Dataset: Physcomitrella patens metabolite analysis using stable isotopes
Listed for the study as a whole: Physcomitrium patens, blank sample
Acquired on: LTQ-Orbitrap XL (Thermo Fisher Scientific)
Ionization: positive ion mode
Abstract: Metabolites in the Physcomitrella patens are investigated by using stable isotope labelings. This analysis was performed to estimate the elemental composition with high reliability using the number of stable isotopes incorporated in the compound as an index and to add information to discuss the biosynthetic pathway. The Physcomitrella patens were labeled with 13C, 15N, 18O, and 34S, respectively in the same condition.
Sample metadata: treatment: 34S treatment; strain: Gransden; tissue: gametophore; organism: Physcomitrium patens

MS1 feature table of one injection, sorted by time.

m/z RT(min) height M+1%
418.135 18.83 1.4e5 17
401.108 18.83 4.9e4 19
130.065 18.83 3.6e4 -
428.213 18.83 3.5e4 16
283.155 18.83 3.2e4 -
353.234 18.83 3.2e4 -
475.303 18.83 3.2e4 28
611.123 18.83 3.1e4 23
609.126 18.83 2.7e4 -
448.284 18.83 2.3e4 -
224.176 18.83 2.1e4 -
126.103 18.83 1.7e4 -
310.092 18.86 3.5e4 -
206.653 18.86 2.6e4 -
446.156 18.86 1.8e4 -
387.645 18.89 8.8e4 40
434.166 18.89 3.7e4 -
772.286 18.89 2.1e4 -
594.230 18.93 6.8e4 24
770.271 18.93 6.2e4 40
424.172 18.97 1.1e5 20
393.139 19.01 1.4e5 20
274.238 19.01 3.4e4 -
411.150 19.01 3.2e4 -
465.069 19.01 2.2e4 -
356.192 19.01 2.1e4 -
416.286 19.08 3.8e4 -
300.199 19.08 3.4e4 -
371.228 19.08 3.1e4 -
448.284 19.08 1.8e4 -
443.171 19.12 3.0e4 -
418.161 19.15 5.6e4 -
295.086 19.15 2.1e4 -
513.124 19.15 1.8e4 -
373.296 19.20 9.3e4 23
187.152 19.20 7.8e4 20
259.202 19.20 5.3e4 -
274.238 19.20 4.9e4 -
372.093 19.20 3.1e4 -
402.176 19.24 6.2e4 -
260.258 19.24 2.4e4 -
219.170 19.24 1.9e4 -
174.112 19.24 1.8e4 -
376.223 19.28 1.1e5 21
410.166 19.28 6.9e4 17
404.155 19.28 5.3e4 21
438.197 19.28 4.7e4 -
328.103 19.28 2.4e4 -
398.166 19.32 4.3e4 -
381.139 19.32 2.3e4 -
358.197 19.36 2.7e4 -
669.277 19.41 6.2e4 33
382.161 19.45 1.1e5 -
402.233 19.45 3.3e4 -
446.130 19.49 8.2e4 21
411.092 19.49 4.9e4 -
620.209 19.49 4.3e4 29
360.129 19.49 2.9e4 -
261.087 19.49 2.0e4 -
160.133 19.49 1.9e4 -
130.159 19.53 7.4e4 7
384.187 19.57 7.8e4 17
367.160 19.57 3.6e4 -
412.218 19.57 3.4e4 -
259.202 19.57 1.8e4 -
249.061 19.57 1.8e4 -
302.123 19.57 1.7e4 -
404.228 19.62 1.1e5 -
408.177 19.62 1.0e5 19
432.259 19.62 9.8e4 -
189.127 19.62 3.4e4 -
225.149 19.62 2.4e4 -
158.003 19.66 1.4e5 -
443.171 19.66 6.3e4 35
444.168 19.66 2.7e4 60
385.317 19.70 6.0e4 24
460.312 19.70 3.2e4 -
415.254 19.70 3.2e4 -
454.229 19.70 2.2e4 -
426.197 19.70 1.9e4 -
432.187 19.74 9.7e4 -
436.172 19.74 9.3e4 -
333.097 19.74 7.3e4 -
390.140 19.74 7.0e4 -
369.118 19.74 4.7e4 -
441.048 19.74 4.2e4 -
351.107 19.74 3.5e4 -
373.113 19.74 3.4e4 -
418.171 19.74 3.0e4 -
335.137 19.74 2.2e4 -
188.071 19.74 1.9e4 -
205.097 19.74 1.8e4 -
387.129 19.74 1.8e4 -
375.129 19.74 1.7e4 -
410.166 19.78 5.9e4 15
186.956 19.82 1.2e5 -
158.961 19.82 1.0e5 3
274.238 19.82 5.3e4 -
199.988 19.82 4.7e4 -
227.983 19.82 3.6e4 -
536.271 19.86 3.8e4 -
463.183 19.90 8.3e4 25
557.244 19.90 5.9e4 22
395.191 19.90 5.0e4 -
362.208 19.90 3.8e4 19
377.181 19.90 3.2e4 -
379.647 19.94 1.5e5 41
513.124 19.94 1.3e5 22
585.054 19.94 6.4e4 25
394.180 19.94 5.0e4 17
293.031 19.94 2.2e4 -
555.093 19.94 1.8e4 -
584.046 19.94 1.7e4 -
377.087 19.94 1.7e4 -
171.149 20.02 1.4e5 -
444.177 20.02 4.7e4 -
448.145 20.02 4.5e4 -
538.213 20.06 1.0e5 27
395.097 20.06 9.8e4 23
430.135 20.06 8.6e4 -
413.108 20.06 1.9e4 -
390.140 20.06 1.9e4 -
468.208 20.06 1.8e4 -
274.215 20.09 1.5e5 -
299.076 20.09 1.0e5 7
163.039 20.09 7.0e4 -
273.201 20.09 5.7e4 -
273.235 20.09 5.1e4 -
446.260 20.09 3.4e4 -
408.177 20.09 3.0e4 -
273.179 20.09 2.5e4 -
273.239 20.09 2.3e4 56
578.058 20.09 2.1e4 -
197.939 20.09 2.1e4 -
188.625 20.09 2.1e4 -
188.633 20.09 2.0e4 -
188.621 20.09 2.0e4 -
188.617 20.09 1.9e4 -
394.022 20.09 1.9e4 -
188.640 20.09 1.9e4 -
188.629 20.09 1.8e4 -
578.136 20.09 1.8e4 -
392.182 20.13 5.9e4 18
608.423 20.13 4.7e4 -
371.316 20.13 3.5e4 -
398.202 20.16 1.1e5 -
363.165 20.16 7.1e4 15
381.176 20.16 5.6e4 15
412.182 20.16 5.1e4 -
472.208 20.16 3.7e4 -
413.755 20.16 3.2e4 -
273.191 20.16 2.3e4 -
377.144 20.16 2.3e4 -
274.226 20.16 2.1e4 -
294.097 20.16 1.7e4 -
337.212 20.19 3.1e4 -
434.166 20.23 7.6e4 18
300.108 20.23 2.7e4 -
158.003 20.27 1.5e5 -
259.202 20.27 1.3e5 13
480.162 20.27 1.1e5 27
340.160 20.27 8.8e4 13
309.108 20.27 3.9e4 -
459.280 20.27 2.7e4 -
504.338 20.27 2.6e4 25
249.061 20.27 2.5e4 -
340.197 20.31 8.4e4 13
147.044 20.31 5.7e4 -
283.081 20.31 5.0e4 12
669.277 20.31 4.2e4 36
161.117 20.31 3.8e4 -
408.187 20.31 2.7e4 -
446.130 20.31 2.5e4 -
143.107 20.31 2.5e4 -
378.027 20.31 2.3e4 -
391.160 20.31 2.2e4 -
346.132 20.31 1.8e4 -
158.118 20.35 3.6e4 -
203.175 20.35 2.6e4 -
210.170 20.35 2.3e4 -
445.182 20.39 8.6e4 18
508.239 20.39 5.9e4 21
193.143 20.39 5.8e4 11
238.201 20.39 5.6e4 11
491.213 20.39 4.9e4 -
460.145 20.39 4.8e4 -
225.149 20.39 2.5e4 -
152.071 20.39 1.7e4 -
450.187 20.43 3.3e4 20
280.121 20.43 3.3e4 -
667.261 20.43 2.5e4 -
282.117 20.43 2.0e4 -
309.191 20.46 1.2e5 15
290.160 20.46 4.1e4 -
129.127 20.46 1.8e4 -
147.138 20.50 8.2e4 -
326.217 20.50 6.1e4 17
430.135 20.50 3.3e4 -
473.202 20.50 2.7e4 -
354.249 20.50 2.0e4 -
262.129 20.54 3.0e4 -
418.171 20.54 2.0e4 -
406.161 20.59 1.8e4 -
490.286 20.63 2.6e4 -
171.149 20.67 1.4e5 -
474.161 20.67 5.9e4 -
265.972 20.67 2.1e4 -
191.070 20.67 1.9e4 -
669.277 20.71 7.5e4 32
306.999 20.71 6.5e4 -
346.132 20.71 3.6e4 17
352.233 20.71 3.0e4 -
653.282 20.71 2.7e4 37
392.182 20.75 3.3e4 16
503.306 20.75 2.2e4 -
548.364 20.75 2.1e4 -
457.207 20.79 1.1e5 -
424.182 20.79 6.6e4 18
439.197 20.79 4.3e4 -
474.234 20.79 3.6e4 -
529.137 20.79 2.2e4 -
421.186 20.79 1.8e4 -
389.144 20.79 1.7e4 -
766.330 20.79 1.7e4 -
158.003 20.84 1.4e5 -
432.150 20.84 2.4e4 -
518.217 20.88 1.3e5 25
411.092 20.88 8.0e4 17
456.150 20.88 2.8e4 -
368.192 20.92 1.0e5 -
249.061 20.92 8.9e4 9
438.234 20.92 8.5e4 22
231.050 20.92 8.5e4 -
332.153 20.92 8.0e4 12
305.123 20.92 7.7e4 13
357.154 20.92 6.2e4 16
418.080 20.92 5.8e4 -
209.543 20.92 5.7e4 -
447.095 20.92 5.7e4 17
377.053 20.92 3.7e4 -
287.113 20.92 3.0e4 -
127.039 20.92 2.6e4 -
615.230 20.92 2.6e4 -
339.144 20.92 2.3e4 -
274.238 20.92 1.9e4 -
417.072 20.92 1.8e4 -
395.097 20.96 1.5e5 18
350.208 20.96 5.8e4 -
621.256 20.96 4.4e4 41
458.166 20.96 4.0e4 -
352.233 20.96 3.7e4 -
467.028 20.96 3.0e4 -
307.175 20.96 2.0e4 -
288.230 20.99 3.6e4 -
588.287 20.99 2.0e4 21
287.240 21.03 7.6e4 -
262.129 21.03 4.1e4 14
420.150 21.03 2.5e4 -
461.195 21.06 5.9e4 14
429.176 21.10 1.4e5 25
376.223 21.10 1.1e5 22
466.182 21.10 7.7e4 -
652.270 21.10 3.5e4 -
534.312 21.10 2.5e4 -
660.271 21.14 4.8e4 23
326.181 21.14 3.7e4 -
524.234 21.14 2.6e4 -
438.048 21.14 2.5e4 -
643.245 21.14 2.4e4 -
147.102 21.14 2.0e4 -
388.160 21.14 1.7e4 -
564.359 21.18 1.5e5 25
460.145 21.18 6.6e4 -
404.155 21.18 4.4e4 -
393.141 21.18 4.0e4 -
386.015 21.18 3.0e4 22
592.391 21.18 2.2e4 -
547.333 21.18 2.1e4 -
351.107 21.18 1.9e4 -
386.647 21.18 1.9e4 40
480.208 21.22 6.2e4 17
290.196 21.22 2.9e4 15
445.171 21.22 2.6e4 -
463.181 21.22 1.9e4 -
149.045 21.26 1.1e5 -
651.266 21.26 9.8e4 -
490.229 21.26 5.0e4 -
262.165 21.26 1.8e4 -
412.218 21.30 8.1e4 18
293.087 21.30 4.4e4 -
311.097 21.30 3.9e4 -
667.261 21.30 2.5e4 38
275.076 21.30 2.2e4 -
167.055 21.30 2.1e4 -
609.256 21.30 1.8e4 -
332.207 21.30 1.7e4 15
506.260 21.35 2.6e4 -
317.150 21.39 1.9e4 -
621.256 21.43 9.7e4 34
426.197 21.43 8.6e4 17
476.167 21.43 6.6e4 28
391.160 21.43 6.0e4 -
409.171 21.43 4.1e4 -
635.271 21.47 3.2e4 32
608.385 21.55 9.1e4 32
1023.461 21.55 2.5e4 37
392.218 21.59 9.5e4 16
649.251 21.59 3.9e4 -
473.202 21.59 3.3e4 -
518.260 21.59 3.1e4 -
207.138 21.59 2.1e4 -
578.339 21.59 2.0e4 91
237.019 21.59 1.7e4 -
455.191 21.62 1.4e5 23
527.121 21.62 9.7e4 -
287.259 21.62 9.7e4 -
110.020 21.62 6.8e4 -
287.197 21.62 5.6e4 -
287.143 21.62 4.4e4 57
197.944 21.62 3.6e4 -
287.171 21.62 2.9e4 69
287.338 21.62 2.8e4 55
400.218 21.65 1.3e5 17
288.243 21.65 9.6e4 -
221.138 21.65 4.4e4 -
287.798 21.65 4.1e4 -
188.632 21.65 4.1e4 -
188.624 21.65 3.8e4 -
188.636 21.65 3.7e4 -
188.640 21.65 3.6e4 -
188.620 21.65 3.5e4 -
188.628 21.65 3.4e4 -
188.616 21.65 3.2e4 -
832.324 21.65 3.0e4 -
188.644 21.65 2.9e4 -
188.612 21.65 2.7e4 -
188.648 21.65 2.7e4 -
578.560 21.65 2.6e4 -
609.436 21.65 2.6e4 -
578.503 21.65 2.5e4 -
188.608 21.65 2.5e4 -
578.570 21.65 2.4e4 -
188.652 21.65 2.3e4 -
317.123 21.65 2.3e4 -
188.605 21.65 2.2e4 -
286.668 21.65 2.2e4 -
287.869 21.65 2.1e4 -
383.191 21.65 1.9e4 -
188.656 21.65 1.9e4 -
287.542 21.65 1.8e4 -
288.366 21.65 1.8e4 -
287.264 21.67 1.3e5 15
468.161 21.67 1.3e5 17
287.199 21.67 1.2e5 16
287.206 21.67 9.5e4 -
132.102 21.67 4.3e4 -
130.086 21.67 3.2e4 -
578.295 21.67 2.6e4 -
543.280 21.67 2.5e4 -
228.159 21.67 2.5e4 -
578.432 21.67 1.7e4 -
287.252 21.70 1.3e5 15
287.179 21.70 6.4e4 -
287.279 21.70 5.5e4 21
287.273 21.70 5.2e4 24
287.155 21.70 4.0e4 33
377.181 21.70 3.7e4 -
360.118 21.70 3.4e4 -
287.308 21.70 3.2e4 -
360.138 21.70 3.1e4 -
197.942 21.70 2.8e4 -
404.155 21.70 2.8e4 -
396.014 21.70 2.5e4 -
578.549 21.70 2.2e4 -
287.371 21.70 1.9e4 -
325.092 21.73 1.3e5 14
591.156 21.73 1.1e5 31
370.062 21.73 1.0e5 -
397.022 21.73 1.0e5 17
738.281 21.73 9.1e4 34
497.114 21.73 9.0e4 -
367.060 21.73 6.3e4 -
289.071 21.73 6.0e4 -
1081.213 21.73 5.6e4 40
365.084 21.73 5.6e4 -
211.542 21.73 5.5e4 -
479.103 21.73 5.4e4 -
685.198 21.73 4.7e4 -
231.050 21.73 4.4e4 -
537.183 21.73 4.3e4 -
307.081 21.73 3.9e4 -
437.040 21.73 3.9e4 -
199.014 21.73 3.4e4 -
381.058 21.73 3.1e4 -
225.061 21.73 3.0e4 -
562.062 21.73 2.8e4 -
461.093 21.73 2.8e4 -
413.066 21.73 2.7e4 -
249.060 21.73 2.6e4 -
709.156 21.73 2.6e4 -
